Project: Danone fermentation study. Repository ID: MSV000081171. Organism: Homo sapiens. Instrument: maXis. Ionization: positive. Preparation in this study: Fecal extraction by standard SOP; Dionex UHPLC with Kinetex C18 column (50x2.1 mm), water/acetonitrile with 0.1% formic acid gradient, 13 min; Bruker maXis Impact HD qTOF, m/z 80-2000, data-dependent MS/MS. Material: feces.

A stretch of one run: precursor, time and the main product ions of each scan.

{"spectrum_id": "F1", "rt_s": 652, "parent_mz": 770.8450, "x": [158.963, 226.950, 294.943, 362.924, 430.914, 498.900, 566.890, 634.882, 725.500, 725.832, 726.163, 744.173, 768.848, 769.180], "relInt": [0.35, 1.00, 0.10, 0.28, 0.37, 0.18, 0.14, 0.10, 0.24, 0.42, 0.27, 0.13, 0.12, 0.37]}

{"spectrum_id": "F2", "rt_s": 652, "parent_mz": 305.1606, "x": [91.053, 174.091, 212.236, 235.068, 235.150, 236.983, 238.140, 254.925, 303.143, 303.180], "relInt": [1.00, 0.47, 0.59, 0.45, 0.57, 0.39, 0.47, 0.45, 0.71, 0.86]}

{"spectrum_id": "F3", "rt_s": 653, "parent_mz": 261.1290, "x": [186.087, 201.023, 222.884, 261.130], "relInt": [0.01, 0.02, 0.02, 1.00]}

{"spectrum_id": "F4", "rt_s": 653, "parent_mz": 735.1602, "x": [90.978, 158.965, 226.951, 266.834, 295.090, 362.920, 371.246, 421.226, 430.912, 498.895, 689.404, 698.443, 731.838, 735.160], "relInt": [0.10, 0.12, 1.00, 0.07, 0.08, 0.25, 0.07, 0.15, 0.20, 0.15, 0.06, 0.08, 0.08, 0.82]}

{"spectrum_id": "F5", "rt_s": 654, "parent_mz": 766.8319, "x": [101.070, 158.964, 226.951, 362.929, 430.910, 498.895, 725.505, 725.841, 744.167, 744.495, 744.849, 745.498, 763.845, 764.516], "relInt": [0.59, 0.25, 1.00, 0.22, 0.15, 0.38, 0.22, 0.21, 0.32, 0.42, 0.13, 0.13, 0.20, 0.18]}

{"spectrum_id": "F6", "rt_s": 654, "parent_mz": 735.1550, "x": [87.045, 158.963, 226.951, 362.926, 430.911, 498.890, 527.883, 566.900, 631.398, 689.443, 698.447, 732.467, 733.502, 733.567], "relInt": [0.07, 0.28, 1.00, 0.23, 0.21, 0.07, 0.08, 0.08, 0.07, 0.10, 0.07, 0.07, 0.18, 0.12]}

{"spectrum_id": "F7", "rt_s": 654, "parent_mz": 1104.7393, "x": [148.983, 200.952, 226.949, 270.974, 294.937, 362.926, 430.913, 447.897, 498.892, 702.872, 1076.744, 1077.255, 1081.740, 1104.748], "relInt": [0.11, 0.13, 1.00, 0.13, 0.13, 0.54, 0.55, 0.15, 0.13, 0.13, 0.23, 0.35, 0.17, 0.85]}

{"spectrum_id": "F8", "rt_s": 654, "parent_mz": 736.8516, "x": [158.962, 200.951, 226.950, 227.952, 247.154, 362.923, 421.233, 430.910, 442.812, 702.851, 724.242, 733.460, 734.822, 735.163], "relInt": [0.12, 0.10, 1.00, 0.07, 0.10, 0.27, 0.08, 0.32, 0.08, 0.07, 0.10, 0.10, 0.42, 0.71]}

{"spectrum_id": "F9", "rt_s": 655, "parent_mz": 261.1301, "x": [90.975, 119.052, 133.063, 143.087, 199.140, 202.103, 261.130], "relInt": [0.02, 0.02, 0.01, 0.02, 0.01, 0.02, 1.00]}

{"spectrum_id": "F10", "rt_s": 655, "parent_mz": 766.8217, "x": [101.070, 226.950, 362.927, 430.911, 498.905, 566.892, 725.498, 725.833, 726.168, 744.162, 744.491, 744.836, 745.166, 764.177], "relInt": [0.17, 1.00, 0.18, 0.18, 0.23, 0.19, 0.19, 0.12, 0.11, 0.31, 0.18, 0.24, 0.16, 0.10]}

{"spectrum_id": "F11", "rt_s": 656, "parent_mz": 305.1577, "x": [91.054, 199.184, 220.104, 303.139, 305.156], "relInt": [0.04, 0.02, 0.02, 0.02, 1.00]}

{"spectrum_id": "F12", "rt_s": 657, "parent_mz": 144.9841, "x": [121.966, 123.964, 131.961, 144.983], "relInt": [1.00, 0.03, 0.10, 0.31]}
